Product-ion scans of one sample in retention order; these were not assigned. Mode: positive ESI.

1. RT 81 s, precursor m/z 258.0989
90.9828 [15]
105.0205 [19]
106.0658 [26]
218.8381 [18]
258.0972 [999]

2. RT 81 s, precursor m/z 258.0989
106.0211 [217]
122.1511 [116]
138.0972 [111]
200.0989 [50]
201.2088 [168]
241.2014 [999]

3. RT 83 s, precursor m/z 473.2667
139.1016 [353]
283.0087 [374]
331.2308 [440]
357.1844 [380]
385.2817 [267]
388.0352 [254]
392.0283 [128]
397.3640 [201]
402.0715 [304]
413.2741 [157]
414.1718 [226]
428.9318 [170]
455.1997 [363]
456.4346 [999]

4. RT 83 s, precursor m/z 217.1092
124.9910 [52]
155.1471 [202]
157.0783 [173]
173.0626 [999]
189.0883 [75]
199.1834 [583]
200.2116 [48]

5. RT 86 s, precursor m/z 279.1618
140.8976 [506]
149.0243 [642]
183.8255 [599]
216.9384 [565]
220.9724 [999]
273.1773 [613]

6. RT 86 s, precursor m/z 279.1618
95.0089 [121]
131.0902 [213]
149.0546 [999]
163.1083 [131]
179.1852 [231]
193.2146 [47]
205.1310 [741]
220.8856 [438]
223.2566 [221]
233.1661 [146]
260.2777 [136]

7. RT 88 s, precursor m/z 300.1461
95.1131 [33]
152.1185 [38]
215.0668 [46]
226.1864 [57]
241.2338 [27]
256.1281 [141]
268.3106 [499]
281.3090 [28]
282.3463 [451]
283.2384 [999]

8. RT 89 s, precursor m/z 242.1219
67.0067 [166]
74.0795 [180]
80.9997 [219]
184.1723 [125]
196.2476 [183]
206.1158 [42]
225.2741 [999]

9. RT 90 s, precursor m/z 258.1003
99.9942 [17]
109.9155 [17]
149.8410 [17]
150.0159 [16]
201.9798 [17]
248.7174 [21]
258.0971 [999]

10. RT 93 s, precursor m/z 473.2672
193.0973 [228]
331.1169 [454]
357.2816 [442]
361.2342 [329]
387.9273 [320]
391.1280 [763]
392.1020 [786]
397.4886 [464]
417.2289 [963]
436.4815 [325]
438.2441 [390]
447.0139 [228]
455.1798 [999]
456.4117 [374]

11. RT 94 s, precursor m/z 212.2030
72.1609 [348]
86.2585 [999]
103.2732 [188]
121.1048 [85]
136.2349 [444]
140.2542 [213]
150.2215 [141]
152.2146 [158]
153.2567 [135]
170.3722 [141]
179.3325 [184]
184.3388 [97]
194.3456 [467]
195.1452 [325]

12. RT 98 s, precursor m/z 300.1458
129.1317 [64]
139.0267 [66]
187.1327 [114]
240.2854 [37]
252.8289 [84]
254.3008 [72]
268.3122 [526]
271.2600 [203]
272.3238 [151]
282.2480 [999]
283.2823 [971]

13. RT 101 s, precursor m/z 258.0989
92.0258 [16]
94.0181 [18]
96.9338 [18]
174.9301 [28]
183.1194 [19]
194.8853 [19]
258.0973 [999]

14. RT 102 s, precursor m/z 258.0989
76.1113 [123]
121.0827 [129]
182.1035 [50]
200.2541 [183]
213.1234 [360]
229.2794 [65]
241.1454 [999]

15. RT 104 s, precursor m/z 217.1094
111.0444 [86]
155.0711 [219]
173.0818 [195]
199.0979 [46]
217.1075 [999]

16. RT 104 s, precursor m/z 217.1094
111.1065 [157]
143.0049 [122]
155.1541 [635]
158.1447 [51]
173.1600 [999]
175.9798 [62]
199.1664 [736]

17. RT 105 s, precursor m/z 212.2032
110.8608 [130]
112.0714 [203]
124.1280 [457]
136.1407 [752]
152.0220 [264]
153.1573 [907]
155.1824 [308]
179.1158 [999]
180.1401 [976]
184.0831 [363]
194.0131 [497]

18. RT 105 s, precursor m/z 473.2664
239.1985 [99]
241.0777 [376]
256.2052 [97]
277.2615 [114]
284.1532 [267]
325.8439 [122]
333.8695 [333]
345.3260 [111]
357.1518 [999]
366.2799 [181]
399.3456 [177]
415.0172 [509]
436.9821 [160]
455.5545 [185]

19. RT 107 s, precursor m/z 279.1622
94.8719 [313]
119.1011 [328]
120.9355 [378]
139.0703 [302]
149.0235 [412]
150.0607 [392]
163.9801 [326]
172.0224 [413]
220.9726 [999]

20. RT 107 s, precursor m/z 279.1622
95.1062 [269]
129.0835 [151]
138.1692 [325]
139.1292 [185]
146.1485 [88]
149.0596 [999]
196.9744 [167]
205.0572 [649]
208.2018 [318]
219.1860 [294]
221.2314 [450]
233.2570 [157]
235.2493 [384]
261.2571 [771]

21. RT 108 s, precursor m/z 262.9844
104.9988 [395]
124.9669 [122]
147.0820 [127]
175.1444 [320]
181.0743 [122]
203.1945 [41]
221.8576 [85]
244.2004 [40]
245.2609 [999]
246.1333 [54]

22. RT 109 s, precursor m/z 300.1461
100.1188 [205]
111.1452 [45]
155.1449 [59]
189.2201 [42]
199.2099 [177]
232.1764 [20]
241.1717 [96]
252.2761 [291]
256.2681 [237]
258.2943 [41]
265.1955 [336]
269.2189 [388]
282.3103 [308]
283.2565 [999]

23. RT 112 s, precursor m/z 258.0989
113.9338 [17]
118.0843 [16]
258.0968 [999]

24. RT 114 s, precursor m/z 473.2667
132.9919 [278]
213.1537 [249]
267.0558 [272]
271.1257 [226]
287.2115 [400]
318.9814 [640]
371.0508 [277]
388.1163 [873]
400.4323 [449]
413.1375 [892]
441.3538 [292]
446.1891 [282]
455.1311 [999]
456.3168 [361]

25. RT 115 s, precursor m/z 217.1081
89.0753 [101]
155.1292 [514]
158.2072 [294]
173.1010 [858]
176.1703 [60]
199.2359 [999]

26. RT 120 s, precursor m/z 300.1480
99.1117 [95]
116.0649 [135]
118.1055 [46]
138.1148 [102]
171.1572 [40]
186.2270 [75]
215.2706 [42]
236.2083 [81]
254.1966 [39]
255.1597 [124]
259.0173 [29]
268.2951 [999]
283.2721 [590]

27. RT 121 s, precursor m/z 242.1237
129.1595 [160]
142.0612 [419]
183.9115 [90]
196.2025 [22]
207.2108 [200]
214.2025 [317]
224.2391 [175]
225.2297 [999]

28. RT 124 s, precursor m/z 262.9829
95.0778 [174]
105.0828 [518]
107.0823 [118]
165.1633 [114]
175.1596 [165]
181.1200 [204]
189.2000 [105]
205.1091 [199]
245.1302 [999]

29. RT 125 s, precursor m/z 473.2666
123.0244 [138]
223.0608 [249]
266.1458 [460]
312.1716 [293]
357.3206 [688]
377.0455 [155]
388.1943 [508]
389.7620 [185]
391.3455 [312]
413.1559 [141]
415.3498 [618]
430.2385 [557]
455.3012 [474]
463.3434 [999]

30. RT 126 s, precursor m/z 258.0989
116.1130 [20]
122.0565 [17]
146.0414 [16]
153.0942 [18]
225.0105 [18]
258.0973 [999]

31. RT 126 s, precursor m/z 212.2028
110.1128 [145]
128.0690 [115]
136.1513 [469]
138.1772 [642]
140.1446 [758]
152.1664 [550]
153.1547 [888]
176.2268 [96]
194.2248 [999]

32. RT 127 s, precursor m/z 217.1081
155.1392 [418]
157.9567 [35]
173.0564 [999]
175.1870 [152]
190.0587 [42]
199.1383 [283]

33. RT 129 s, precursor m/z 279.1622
115.0368 [836]
117.0619 [962]
196.9790 [999]
199.2488 [809]
220.9712 [972]

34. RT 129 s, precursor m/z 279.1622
71.0823 [144]
131.1170 [135]
137.1316 [40]
149.0812 [231]
157.1666 [48]
161.1287 [41]
165.1829 [261]
205.1295 [999]
217.2184 [109]
221.1083 [263]
243.2104 [130]
250.1324 [24]
251.1515 [126]
261.3024 [372]

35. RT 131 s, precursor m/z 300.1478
59.0017 [84]
199.2084 [149]
212.0910 [81]
225.1917 [232]
226.2605 [79]
232.9557 [119]
240.2579 [112]
244.0907 [178]
256.1402 [85]
264.1128 [116]
265.0985 [144]
268.2412 [999]
282.2554 [468]
283.2352 [679]

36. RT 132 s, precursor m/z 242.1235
124.1820 [43]
132.0709 [39]
182.2503 [124]
196.2736 [62]
207.3866 [689]
224.7223 [999]
225.4398 [441]

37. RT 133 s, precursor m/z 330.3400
145.8351 [9]
171.9258 [10]
172.8741 [9]
237.0026 [11]
239.2828 [11]
330.3375 [999]

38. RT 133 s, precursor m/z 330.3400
119.1489 [218]
153.1245 [79]
186.8493 [96]
201.2518 [87]
253.0370 [53]
255.1642 [76]
258.2480 [100]
267.1394 [99]
273.1852 [60]
281.1088 [83]
295.3345 [288]
312.2513 [999]
313.0692 [260]
314.2612 [72]

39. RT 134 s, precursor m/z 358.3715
104.0109 [23]
154.0144 [46]
161.1378 [25]
186.8564 [71]
213.1928 [38]
226.1366 [31]
260.1454 [38]
266.2544 [199]
284.2582 [74]
300.2725 [36]
305.3183 [40]
323.2735 [110]
340.2834 [343]
341.2136 [999]

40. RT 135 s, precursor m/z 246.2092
98.0377 [106]
185.2369 [102]
186.1134 [450]
187.1121 [583]
188.1006 [150]
190.1118 [113]
197.9503 [619]
211.1753 [174]
228.2567 [999]
229.1193 [727]

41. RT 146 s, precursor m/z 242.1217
100.0939 [40]
114.1432 [27]
158.1625 [56]
171.9766 [20]
184.1038 [100]
207.1426 [215]
224.2350 [619]
225.2291 [999]

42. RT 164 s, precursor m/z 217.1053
129.0419 [63]
131.1634 [77]
135.0298 [22]
155.0889 [772]
158.0681 [106]
171.1204 [94]
173.0960 [617]
199.1639 [999]
199.8852 [55]

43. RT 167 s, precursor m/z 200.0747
109.1073 [222]
112.0431 [89]
114.0150 [100]
140.0277 [999]
142.1680 [96]
155.1353 [28]
157.1687 [180]
158.0619 [156]
164.0836 [99]
170.0937 [133]
171.0193 [149]
182.1429 [556]

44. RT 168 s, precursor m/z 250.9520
128.9542 [999]
135.0448 [64]

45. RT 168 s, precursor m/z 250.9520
57.0474 [26]
100.9313 [45]
111.1522 [82]
117.0653 [411]
122.9795 [95]
128.8658 [999]
135.0865 [100]
161.1953 [51]
162.0858 [39]
175.1476 [165]
191.1299 [29]
193.1999 [89]
209.0828 [65]
233.2329 [509]

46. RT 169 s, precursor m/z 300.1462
155.0996 [38]
180.1922 [62]
184.1550 [59]
198.2157 [365]
199.9692 [50]
205.0568 [38]
229.1747 [40]
242.2245 [47]
256.2649 [88]
264.3141 [94]
268.3314 [267]
272.8425 [52]
282.3534 [177]
283.2824 [999]

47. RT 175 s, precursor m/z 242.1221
172.1630 [30]
179.2137 [185]
208.2144 [33]
224.2433 [999]
225.2554 [780]

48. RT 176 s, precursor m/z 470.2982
103.0122 [291]
161.0269 [794]
275.0280 [166]
293.1554 [131]
333.1584 [999]
385.0452 [32]
451.1080 [36]
453.2595 [863]

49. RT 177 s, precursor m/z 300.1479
88.0536 [210]
144.1586 [171]
183.1754 [219]
199.0742 [118]
205.1746 [84]
218.1916 [110]
243.2988 [166]
246.1049 [152]
253.2540 [80]
256.1886 [78]
267.1092 [107]
268.3276 [532]
282.2964 [917]
283.1769 [999]

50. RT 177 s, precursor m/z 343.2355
93.8970 [40]
116.0710 [293]
127.1585 [40]
130.0876 [63]
199.1447 [345]
201.1605 [969]
215.8015 [45]
223.8325 [40]
232.0731 [41]
282.2438 [999]
302.0156 [51]
323.9567 [45]
324.0641 [46]
343.2351 [265]

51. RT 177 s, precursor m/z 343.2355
115.0994 [25]
159.1800 [25]
199.2143 [112]
201.2079 [649]
225.1442 [32]
243.1500 [24]
268.2747 [33]
282.2642 [999]
283.0587 [22]
325.2999 [49]

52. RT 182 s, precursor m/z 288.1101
151.1101 [68]
202.7809 [31]
204.1135 [279]
205.9639 [405]
225.0582 [81]
228.2666 [597]
230.1139 [250]
231.2281 [186]
243.2186 [159]
252.2654 [154]
256.2747 [694]
257.1844 [925]
270.2946 [999]
271.1267 [385]

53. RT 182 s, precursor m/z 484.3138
102.9349 [50]
161.1110 [146]
179.0806 [118]
289.1237 [60]
307.0786 [51]
333.3202 [50]
340.3752 [29]
347.1453 [999]
399.0965 [43]
402.9507 [81]
425.5165 [35]
431.1819 [46]
466.2948 [90]
467.2166 [876]

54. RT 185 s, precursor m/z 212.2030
86.0943 [439]
126.0204 [676]
135.1498 [37]
136.1278 [670]
142.0829 [452]
144.1491 [369]
166.0824 [275]
170.1408 [320]
179.2308 [777]
195.2098 [999]

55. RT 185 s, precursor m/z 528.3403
103.1334 [196]
161.1523 [534]
218.9998 [167]
333.1355 [999]
351.2064 [162]
371.0961 [198]
391.2874 [413]
443.1648 [157]
447.1239 [132]
470.4146 [126]
484.0628 [174]
496.3745 [189]
510.0542 [551]
511.1759 [727]

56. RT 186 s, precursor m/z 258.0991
99.0356 [17]
103.9175 [15]
110.0564 [15]
121.1201 [15]
174.1495 [33]
253.9835 [17]
258.0975 [999]

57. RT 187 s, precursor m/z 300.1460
69.0785 [49]
79.9724 [76]
84.0951 [45]
135.1079 [33]
141.1538 [84]
193.2484 [42]
199.2411 [53]
242.1797 [219]
254.2820 [766]
281.3242 [370]
282.3401 [987]
283.3029 [999]

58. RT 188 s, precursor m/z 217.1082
84.9424 [109]
87.1038 [315]
111.1346 [71]
129.0287 [56]
142.1588 [592]
155.1258 [643]
157.1389 [302]
158.1422 [168]
168.1305 [47]
173.0828 [999]
185.1808 [361]
199.1418 [961]

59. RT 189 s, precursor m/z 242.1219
88.0542 [104]
110.0884 [175]
124.1456 [156]
139.1642 [151]
142.1023 [368]
167.1215 [380]
200.1499 [172]
205.2618 [260]
207.2493 [309]
207.8748 [190]
223.2761 [217]
224.2621 [999]
225.2274 [991]

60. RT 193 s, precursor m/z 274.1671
85.0782 [200]
156.1845 [182]
172.0866 [999]
199.0612 [202]
204.0482 [26]
228.0627 [187]
232.1563 [54]
257.1793 [152]

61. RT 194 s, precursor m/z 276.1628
131.1226 [29]
171.1408 [298]
208.2060 [68]
217.1502 [201]
218.2481 [999]
219.2751 [101]
234.2592 [412]
241.1762 [64]
258.3015 [104]
259.1965 [260]

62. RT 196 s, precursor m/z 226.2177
71.0416 [21]
72.0120 [142]
100.0980 [172]
121.9984 [768]
136.0924 [291]
150.1845 [371]
154.1721 [424]
167.1785 [201]
180.1509 [241]
182.2218 [249]
208.1354 [999]
209.2414 [781]

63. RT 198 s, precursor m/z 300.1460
81.0833 [47]
88.0740 [125]
148.0915 [57]
215.0475 [66]
226.2477 [230]
229.1900 [312]
237.1839 [90]
238.9616 [427]
253.2576 [99]
254.9593 [412]
265.1309 [87]
281.6883 [538]
283.3499 [999]

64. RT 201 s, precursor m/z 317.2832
119.0912 [146]
198.1975 [24]
256.2246 [999]
299.2678 [347]

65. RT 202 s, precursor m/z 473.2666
303.1889 [92]
320.9391 [104]
329.9349 [82]
357.2436 [150]
371.3796 [140]
388.1087 [77]
391.2417 [273]
397.2151 [105]
399.1618 [122]
412.1403 [116]
413.1153 [114]
415.3296 [192]
455.1007 [250]
456.3348 [999]

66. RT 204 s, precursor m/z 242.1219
90.0870 [16]
207.1376 [16]
208.1890 [14]
224.1656 [30]
242.1214 [999]

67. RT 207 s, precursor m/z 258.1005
100.9868 [17]
126.9190 [17]
129.8710 [17]
166.8643 [17]
177.9914 [19]
258.0977 [999]

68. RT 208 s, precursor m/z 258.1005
143.1859 [384]
143.9592 [485]
183.1628 [219]
240.2880 [999]

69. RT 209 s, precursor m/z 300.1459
57.0703 [25]
123.0217 [22]
146.1768 [35]
171.1473 [84]
199.0628 [85]
222.1830 [181]
243.1734 [131]
254.2394 [313]
264.2874 [28]
265.1705 [123]
268.2969 [839]
281.2579 [69]
282.3330 [999]
283.1882 [754]

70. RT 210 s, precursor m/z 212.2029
124.1321 [221]
136.1366 [762]
138.1560 [189]
140.0626 [304]
151.1440 [46]
152.1502 [999]
153.1276 [174]
176.1019 [83]
178.1902 [244]
179.0703 [580]
180.0882 [247]
194.2115 [671]
195.1631 [792]

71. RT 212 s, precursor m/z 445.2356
195.0864 [42]
296.2094 [77]
303.2882 [35]
341.1591 [206]
361.0493 [32]
363.0195 [298]
371.1428 [39]
385.0614 [62]
402.3517 [29]
404.4447 [53]
409.2495 [39]
413.4718 [33]
427.3726 [80]
429.0278 [999]

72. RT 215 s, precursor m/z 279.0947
109.0656 [72]
129.1135 [46]
133.1206 [317]
141.0822 [54]
149.0007 [303]
167.1310 [63]
177.1362 [269]
195.1585 [999]
203.2531 [124]
205.1411 [659]
217.2765 [64]
221.2245 [40]
243.2663 [197]
261.0571 [487]

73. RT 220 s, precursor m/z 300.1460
90.0687 [212]
93.1049 [86]
128.1720 [140]
142.1041 [191]
169.0870 [99]
193.0621 [146]
240.0951 [82]
241.1818 [229]
255.3140 [119]
258.3050 [272]
271.2639 [138]
273.7629 [87]
282.3311 [999]
283.2491 [965]

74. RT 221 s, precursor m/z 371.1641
110.9568 [211]
129.0797 [322]
147.1015 [370]
177.2000 [98]
240.9680 [216]
257.9720 [96]
259.2003 [999]
281.1181 [86]
310.3466 [336]
311.3437 [421]
313.2850 [141]
325.1065 [128]
353.2901 [201]
355.1635 [167]

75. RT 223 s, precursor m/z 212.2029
72.0914 [484]
72.9963 [122]
86.0939 [577]
97.1117 [84]
125.1356 [24]
136.1447 [986]
140.1808 [65]
146.0279 [29]
150.0894 [103]
152.0788 [131]
178.1867 [58]
194.1689 [999]
195.2176 [400]

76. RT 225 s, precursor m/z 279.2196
89.0772 [548]
129.0539 [62]
133.0279 [354]
149.0211 [31]
151.1398 [45]
173.1492 [406]
177.0746 [394]
194.0768 [23]
195.1132 [999]
205.1501 [51]
217.2226 [149]
221.0304 [37]
235.1897 [62]
261.2240 [40]

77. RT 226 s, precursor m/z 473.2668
174.1945 [282]
301.2814 [307]
337.2712 [279]
344.2113 [703]
357.0020 [342]
383.3062 [353]
388.2697 [506]
390.8571 [516]
413.1974 [491]
414.2710 [382]
415.2329 [927]
432.4003 [333]
441.4832 [470]
456.2494 [999]

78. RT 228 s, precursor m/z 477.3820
102.0597 [999]
128.8901 [184]
164.8602 [37]
242.2198 [33]
343.3640 [30]
376.4190 [134]
394.9904 [98]
405.2447 [61]
417.1635 [52]
436.2025 [40]
441.4651 [28]
459.1836 [114]
460.3391 [105]
461.4113 [28]

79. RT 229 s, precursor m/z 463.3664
215.2029 [74]
276.3383 [74]
343.6517 [260]
376.2933 [985]
399.4621 [114]
403.1104 [265]
404.3602 [258]
405.2549 [250]
419.1630 [188]
422.2141 [136]
427.4174 [220]
445.3642 [714]
446.2689 [999]
451.2311 [117]

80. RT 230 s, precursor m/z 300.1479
130.1352 [157]
171.1109 [229]
183.1705 [158]
199.1006 [509]
213.1997 [258]
226.0958 [98]
236.1252 [117]
237.2564 [114]
240.2536 [225]
241.1972 [364]
243.9308 [407]
254.3171 [217]
269.3002 [789]
282.2045 [999]

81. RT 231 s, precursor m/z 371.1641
111.0741 [304]
129.0205 [477]
147.1025 [442]
241.0788 [153]
259.1986 [999]
310.2130 [602]
311.2759 [269]
312.2982 [140]
313.3596 [144]
315.1933 [130]
352.4365 [230]
353.3828 [343]
354.2329 [143]
355.1201 [212]

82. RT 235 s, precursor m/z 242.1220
109.1318 [33]
124.1510 [24]
184.1884 [89]
205.2613 [180]
224.0637 [200]
225.1133 [999]

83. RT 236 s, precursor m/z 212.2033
100.1048 [120]
136.0642 [761]
140.1397 [323]
141.1021 [278]
152.1392 [939]
153.1374 [262]
156.1396 [125]
178.2128 [410]
179.0279 [375]
184.1832 [177]
194.1145 [999]

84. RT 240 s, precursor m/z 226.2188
72.0860 [185]
83.0828 [129]
85.0474 [117]
136.1278 [556]
138.1582 [459]
166.0823 [52]
167.1813 [999]
180.1518 [98]
209.2528 [420]

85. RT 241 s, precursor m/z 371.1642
129.0690 [728]
147.0085 [421]
227.2507 [154]
239.2277 [180]
241.1788 [216]
259.1868 [999]
268.2866 [566]
310.3020 [734]
315.2301 [118]
329.3100 [121]
333.7185 [163]
352.4146 [152]
353.3794 [372]
362.2982 [162]

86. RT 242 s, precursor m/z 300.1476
110.9843 [90]
133.0092 [91]
162.1554 [86]
216.1645 [94]
226.2855 [95]
238.1991 [539]
239.1880 [99]
242.1224 [76]
254.2848 [130]
258.9543 [78]
264.2958 [87]
268.2390 [965]
282.2611 [999]
283.1801 [331]

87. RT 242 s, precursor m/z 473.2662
139.1436 [132]
197.1500 [97]
205.1207 [71]
235.7768 [87]
247.1319 [70]
329.0854 [152]
357.2289 [677]
375.1796 [113]
391.2097 [92]
412.4315 [114]
415.2430 [999]
430.1854 [111]
432.3061 [100]
456.3190 [341]

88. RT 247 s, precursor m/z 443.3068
117.0791 [999]
147.1449 [104]
193.0956 [102]
291.0058 [140]
353.3058 [94]
358.2979 [197]
361.0565 [161]
364.8538 [110]
369.3252 [284]
383.4581 [356]
385.3145 [753]
402.3557 [145]
425.5023 [129]
426.3765 [120]

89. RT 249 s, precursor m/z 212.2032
72.1324 [999]
86.1834 [693]
111.2235 [33]
124.2293 [188]
126.1876 [100]
136.2921 [629]
140.1271 [40]
150.9493 [49]
152.2077 [370]
153.2591 [245]
178.6216 [221]
180.2420 [165]
194.3295 [587]
195.2411 [179]

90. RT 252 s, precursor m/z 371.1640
101.0817 [106]
111.0522 [309]
129.1206 [940]
146.9663 [607]
180.0738 [106]
231.1074 [125]
241.1621 [149]
259.3175 [628]
286.9430 [107]
310.3161 [754]
339.3580 [127]
353.3131 [999]
362.2910 [335]
363.1052 [112]

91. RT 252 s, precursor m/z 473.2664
211.1662 [337]
238.7802 [228]
329.2686 [312]
337.3593 [242]
357.1836 [922]
361.3640 [308]
371.3206 [582]
385.6715 [237]
412.3899 [448]
413.1956 [824]
415.1273 [999]
432.2690 [523]
455.3365 [960]
456.4276 [419]

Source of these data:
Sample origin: Homo sapiens
Instrument: LTQ Orbitrap Velos
Preparation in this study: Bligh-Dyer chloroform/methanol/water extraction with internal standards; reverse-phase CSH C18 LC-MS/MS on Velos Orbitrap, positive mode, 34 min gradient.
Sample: strain: HEK293T; material: cells; treatment: viral protein orf6 plasmid; time: 48 h
Title: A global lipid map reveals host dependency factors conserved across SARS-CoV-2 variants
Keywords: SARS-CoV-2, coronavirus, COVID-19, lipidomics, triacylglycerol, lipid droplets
